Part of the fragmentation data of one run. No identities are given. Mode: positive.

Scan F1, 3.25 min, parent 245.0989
245.099: 100, 203.189: 12, 170.954: 9, 203.033: 9, 164.075: 7, 202.989: 6

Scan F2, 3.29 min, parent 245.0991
245.097: 100, 216.124: 17, 211.008: 15, 207.983: 15, 95.078: 14, 221.039: 14, 205.025: 10, 211.257: 6

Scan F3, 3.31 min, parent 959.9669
959.963: 100, 355.926: 25, 957.997: 23, 516.378: 21, 843.461: 20, 129.054: 17, 649.216: 17, 686.637: 17, 494.340: 16, 315.348: 14

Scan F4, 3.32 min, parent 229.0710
87.982: 100, 210.977: 71, 127.061: 62, 129.111: 56, 167.016: 50, 226.816: 11

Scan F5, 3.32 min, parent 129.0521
129.053: 100, 98.510: 14, 106.495: 8

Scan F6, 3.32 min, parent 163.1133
163.113: 100, 84.958: 84, 145.101: 36, 156.993: 29, 143.999: 24, 145.002: 23, 143.977: 21, 125.987: 16, 151.059: 16, 93.035: 13

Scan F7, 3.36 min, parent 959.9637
959.974: 100, 759.731: 30, 658.769: 25, 540.759: 21, 714.952: 20, 928.652: 20, 800.650: 19, 847.845: 18, 957.992: 16, 704.281: 14

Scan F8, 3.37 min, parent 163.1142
163.113: 100, 149.067: 23, 145.099: 21, 147.064: 21, 101.032: 21, 144.002: 19, 127.096: 18, 152.981: 14, 84.958: 11, 139.045: 9

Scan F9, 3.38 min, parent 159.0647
141.959: 100, 148.054: 72, 143.107: 56

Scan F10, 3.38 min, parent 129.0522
129.051: 100, 128.068: 5

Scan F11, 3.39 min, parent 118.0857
118.087: 100, 118.035: 29

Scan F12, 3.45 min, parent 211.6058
195.127: 100, 188.976: 28, 188.093: 22, 99.937: 20, 107.067: 18, 175.094: 18, 169.102: 17, 192.944: 14

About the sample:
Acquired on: maXis
Run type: blank
Method: C18 reverse phase, ESI positive, maXis
Dataset: Shiseido skin samples
